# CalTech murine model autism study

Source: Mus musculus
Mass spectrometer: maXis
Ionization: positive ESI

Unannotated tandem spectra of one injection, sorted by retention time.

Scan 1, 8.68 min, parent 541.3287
VS (>60%): [541.3315 485.2621]
S (25-60%): [104.1063]
M (5-25%): [486.2695 340.2982 339.2868 198.9671 184.0705 162.9475 146.9789]

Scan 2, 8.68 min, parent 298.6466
VS (>60%): [281.1617 184.0736]
S (25-60%): [290.1582 235.0723 211.0838 192.9580 166.9476 155.8600 83.0830 81.0663]

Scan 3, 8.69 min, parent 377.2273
VS (>60%): [377.2289]
S (25-60%): [184.0729]
M (5-25%): [375.2172 124.9974 86.0953]
W (<5%): [372.0529 159.9931 154.1270 85.0987 84.0475]

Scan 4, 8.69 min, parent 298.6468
VS (>60%): [297.1274 257.0800 251.8767 248.0047 203.0255 183.1315 162.9511 154.9382 136.9294]
S (25-60%): [244.1373]

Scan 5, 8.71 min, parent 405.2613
VS (>60%): [405.2585]
M (5-25%): [403.2329 184.0741 163.0784]
W (<5%): [403.7457 366.7495 345.8405 284.2650 171.1148 95.9315]

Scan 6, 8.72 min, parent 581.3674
VS (>60%): [581.3650]
M (5-25%): [184.0744]
W (<5%): [579.2672 578.8604 578.4065 562.3311 479.1378 200.1004 185.0746 142.0561]

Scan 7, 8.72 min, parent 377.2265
VS (>60%): [377.2286]
M (5-25%): [254.1758 198.1408 184.0723 180.1384 124.9999]
W (<5%): [375.2679 145.0460 137.1322 77.0050]

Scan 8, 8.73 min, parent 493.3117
VS (>60%): [493.3118]
M (5-25%): [184.0730 104.1064]
W (<5%): [471.1091 451.1562 405.1633 381.1912 357.1384 354.0850 171.0630]

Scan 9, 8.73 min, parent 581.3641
VS (>60%): [581.3649]
S (25-60%): [184.0731]
M (5-25%): [407.3199]
W (<5%): [579.2833 578.4340 506.7922 458.8631 249.8419 216.9818 185.0795]

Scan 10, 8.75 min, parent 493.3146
VS (>60%): [493.3130]
S (25-60%): [184.0720]
M (5-25%): [104.1071]
W (<5%): [446.1521 430.1428 427.1286 356.3760 351.1293 179.0464 98.9838]

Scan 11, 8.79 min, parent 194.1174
VS (>60%): [194.1149]
M (5-25%): [155.9690 154.9629 152.9387 151.9338 150.0440 135.0406 131.0015 123.9669 120.0358]

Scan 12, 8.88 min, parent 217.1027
VS (>60%): [217.1037]
M (5-25%): [192.9612 191.9854 174.9731 174.9562 174.8542 172.1162 153.9326 133.9291 116.1081]

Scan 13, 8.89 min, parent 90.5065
VS (>60%): [87.0040 77.9993]
M (5-25%): [88.0049 82.9985 79.0165 78.9982]

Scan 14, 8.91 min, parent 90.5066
VS (>60%): [87.0035]
S (25-60%): [88.0050 77.9975]
M (5-25%): [86.9907 83.9958 79.0161]
W (<5%): [79.9941 78.1055]

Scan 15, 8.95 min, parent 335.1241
VS (>60%): [333.2339 333.1693 317.1665 316.6636 315.1365 290.9618 286.9196 156.1798]
S (25-60%): [296.1377 215.1080]

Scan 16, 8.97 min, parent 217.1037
VS (>60%): [217.1035]
S (25-60%): [91.0526]
M (5-25%): [194.0498 174.9606 174.9010 156.8889 141.8841 133.9310 133.0299 130.9974]

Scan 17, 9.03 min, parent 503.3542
VS (>60%): [503.3569]
M (5-25%): [461.2631 341.3058 120.9639]
W (<5%): [501.2961 369.2983 342.3049 195.0018 184.0755 164.0087]

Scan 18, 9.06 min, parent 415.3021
VS (>60%): [415.2999]
M (5-25%): [413.2423 372.1557 184.0710]
W (<5%): [406.8710 379.7528 366.9070 212.9766 173.0744 115.0798]

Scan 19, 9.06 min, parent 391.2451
VS (>60%): [391.2456 184.0738]
S (25-60%): [223.0680]
M (5-25%): [339.2421 299.0616 282.0556 226.0441 208.1657 167.0580 124.9965]

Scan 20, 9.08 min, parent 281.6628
VS (>60%): [240.0964]
S (25-60%): [184.0721]
M (5-25%): [241.8888 241.1024 210.9685 181.0279 174.8990 156.8877 136.9325 124.9950]

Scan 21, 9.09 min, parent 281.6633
VS (>60%): [240.0990 184.0729]
S (25-60%): [124.9996]
M (5-25%): [269.0472 241.0974 222.0227 185.0815 162.9498 139.0326 86.0972]

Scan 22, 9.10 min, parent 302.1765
VS (>60%): [291.1705 282.1638 240.1003 184.0710]
S (25-60%): [281.8906 181.0257 162.9463 118.9171 112.9894 86.0944]

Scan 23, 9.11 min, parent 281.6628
VS (>60%): [240.0989]
S (25-60%): [184.0717 139.0299]
M (5-25%): [201.0229 197.9118 192.9110 191.9978 180.9568 154.9406 104.1067]

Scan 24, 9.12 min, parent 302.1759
VS (>60%): [282.1628 240.0981 184.0690]
S (25-60%): [291.1638 241.1030]
M (5-25%): [302.1780 281.8315 136.9289 118.9187 112.0145]

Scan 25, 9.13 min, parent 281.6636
VS (>60%): [240.0991]
S (25-60%): [118.9166]
M (5-25%): [240.1667 215.9325 210.9223 184.0720 149.0307 136.9275 113.0627 81.0704]

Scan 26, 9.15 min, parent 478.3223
VS (>60%): [341.3049]
S (25-60%): [478.3194]
M (5-25%): [464.3118 421.2710 342.3081 310.3117 216.0625 155.0094]
W (<5%): [136.9294]

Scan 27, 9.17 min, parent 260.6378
VS (>60%): [136.9307]
S (25-60%): [192.9586 154.9411]
M (5-25%): [212.9765 211.9657 195.9601 190.9597 174.9475 172.9516 123.0402]

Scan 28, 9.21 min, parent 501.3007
VS (>60%): [461.2670]
S (25-60%): [462.2674]
M (5-25%): [499.2980 498.3635 470.7689 341.3016 341.0337 270.2583 192.9581 184.0683]

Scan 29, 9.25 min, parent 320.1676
VS (>60%): [291.1670 240.1004 184.0717]
S (25-60%): [309.1650 300.1763 299.6738 291.8970 136.9311 125.0003 118.9218]

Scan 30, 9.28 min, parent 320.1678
VS (>60%): [309.1665 282.1654 240.1015 163.0143 104.1063 86.0962 81.0695]
S (25-60%): [294.9626 291.1603 244.9429]

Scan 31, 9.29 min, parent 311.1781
VS (>60%): [309.1399 240.0991]
S (25-60%): [291.1737 285.9657 267.2606 256.0020 240.9568 184.0717]
M (5-25%): [296.1284 291.1460]

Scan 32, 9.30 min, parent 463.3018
VS (>60%): [463.3022]
M (5-25%): [446.3151 428.0713 423.8638 397.0983 375.2228 333.1821 326.7639 234.9568 154.9815]

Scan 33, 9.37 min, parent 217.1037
VS (>60%): [217.1043]
M (5-25%): [197.9130 196.1053 192.9912 158.1030 98.9743 91.0512]
W (<5%): [176.9537 167.0249 149.0079]

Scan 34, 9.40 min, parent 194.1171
VS (>60%): [194.1152]
S (25-60%): [135.0417]

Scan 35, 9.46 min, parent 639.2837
VS (>60%): [639.2860 184.0719]
M (5-25%): [637.4329 636.4259 477.2300 459.2184 228.9783 210.9706 185.0698 136.9298]

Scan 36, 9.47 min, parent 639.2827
VS (>60%): [639.2831 184.0726]
S (25-60%): [636.4249]
M (5-25%): [637.4314 495.2398 477.2298 228.9768 185.0780]
W (<5%): [210.9653 136.9290]

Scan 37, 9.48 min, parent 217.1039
VS (>60%): [217.1026]
M (5-25%): [211.9256 183.0139 176.9651 152.8971 140.9976 110.9258]
W (<5%): [156.9552 151.9370 133.9713]

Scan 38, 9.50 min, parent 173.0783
VS (>60%): [173.0792]
M (5-25%): [155.9945 154.9664 149.9572 149.9366 133.9265 132.0307 131.9291 130.9655 125.9858]

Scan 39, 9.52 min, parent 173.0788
VS (>60%): [173.0765]
M (5-25%): [167.9471 158.0706 151.9444 149.9776 149.9603 149.0007 133.9298 132.9596 131.9269]

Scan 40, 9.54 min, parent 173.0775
VS (>60%): [173.0768]
S (25-60%): [131.9299]
M (5-25%): [149.9327 142.9419 133.9303 132.9757 114.0891]
W (<5%): [132.9542]

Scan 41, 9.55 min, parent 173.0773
VS (>60%): [173.0767]
S (25-60%): [131.9283]
M (5-25%): [158.1159 154.9651 151.9313 149.9442 141.0106 137.0618 132.9350 130.0604]

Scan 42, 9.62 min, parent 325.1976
VS (>60%): [325.1995]
M (5-25%): [308.0846 287.1385 286.3060 284.9136 261.8986 243.8808 176.9887 104.1049 95.0845]

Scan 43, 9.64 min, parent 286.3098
VS (>60%): [286.3109]
M (5-25%): [261.9601 233.8983 231.8828 230.8760 219.0351 207.8655 192.8812 140.8913 99.1141]

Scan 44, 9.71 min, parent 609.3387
VS (>60%): [609.3399]
S (25-60%): [425.3248]
M (5-25%): [468.3972 467.3701 426.3251 402.2101 354.3007 184.0755 85.0290]
W (<5%): [159.0612]

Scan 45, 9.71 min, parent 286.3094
VS (>60%): [286.3119]
S (25-60%): [284.3333 261.8959]
M (5-25%): [267.0436 263.8862 199.9334 189.0041 183.1042 160.1135 114.0641]

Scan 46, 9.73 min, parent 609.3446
VS (>60%): [609.3400]
M (5-25%): [467.3768 425.3311 425.2722 384.3304 184.0734]
W (<5%): [479.2786 379.9557 296.8481 86.0995]

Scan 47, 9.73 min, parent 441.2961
VS (>60%): [441.2969]
M (5-25%): [439.2379 381.3035 371.7003 353.7558 319.1890 282.9504 276.0179 203.0835 174.9836]

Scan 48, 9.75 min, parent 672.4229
VS (>60%): [672.4263]
S (25-60%): [613.3456 490.3701 489.3527 425.2682 184.0757]
M (5-25%): [588.4703 512.1266 422.7557 133.1064]

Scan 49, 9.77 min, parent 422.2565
VS (>60%): [422.2584]
M (5-25%): [367.1917 311.2400 221.1185 212.1198 175.0950 149.0105 130.9999 93.0671 91.0545]

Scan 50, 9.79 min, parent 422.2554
VS (>60%): [422.2586 182.0820]
S (25-60%): [136.0726]
M (5-25%): [420.3002 374.3194 294.7866 281.0834 221.1204 189.1230 163.0230]

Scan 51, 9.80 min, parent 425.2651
VS (>60%): [425.2607]
M (5-25%): [423.7580 423.1995 422.7519 365.0258 342.6971 318.8674 276.8474 224.1913 122.0738]

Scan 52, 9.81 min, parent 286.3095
VS (>60%): [286.3112]
M (5-25%): [284.3278 277.1472 264.8876 261.8907 245.8853 220.0016 199.8879 127.1122 126.9675]

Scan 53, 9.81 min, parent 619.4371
VS (>60%): [619.4412]
M (5-25%): [617.3660 184.0721]
W (<5%): [576.2136 521.0774 515.2740 439.3451 241.9385 163.1562 89.0609]

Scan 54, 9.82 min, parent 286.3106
VS (>60%): [286.3086]
M (5-25%): [284.3296 270.2231 269.1927 263.8856 249.2321 245.8852 243.8943 186.1301 184.8902]

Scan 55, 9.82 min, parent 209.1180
VS (>60%): [209.1192 131.0004]
S (25-60%): [150.0618]
M (5-25%): [200.1154 172.0990 168.9933 149.0128 148.1181 127.0038 84.9574]

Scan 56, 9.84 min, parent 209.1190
VS (>60%): [209.1202]
S (25-60%): [131.0014]
M (5-25%): [200.1111 181.1059 150.0706 149.0148]
W (<5%): [172.1002 167.0182 91.0536 79.0528]

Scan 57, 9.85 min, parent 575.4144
VS (>60%): [575.4113]
S (25-60%): [184.0726]
M (5-25%): [573.8207 572.8273 572.7871 572.3268 396.2156 377.2686 343.1895 185.0761]

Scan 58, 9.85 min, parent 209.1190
VS (>60%): [209.1189]
S (25-60%): [181.1055 149.0123]
M (5-25%): [175.1387 150.0578 137.1354 131.0024 126.0457 112.9883 79.0526]

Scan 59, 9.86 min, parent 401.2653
VS (>60%): [401.2632]
S (25-60%): [399.3019 399.2766 184.0729]
M (5-25%): [399.2402 399.2196 373.1429 344.1797 340.2350 301.2032]

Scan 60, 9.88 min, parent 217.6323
VS (>60%): [197.1192]
S (25-60%): [206.1242]
M (5-25%): [198.1231 149.0122 131.0018 123.1168 112.9915 109.0998 81.0715]
W (<5%): [93.0684]
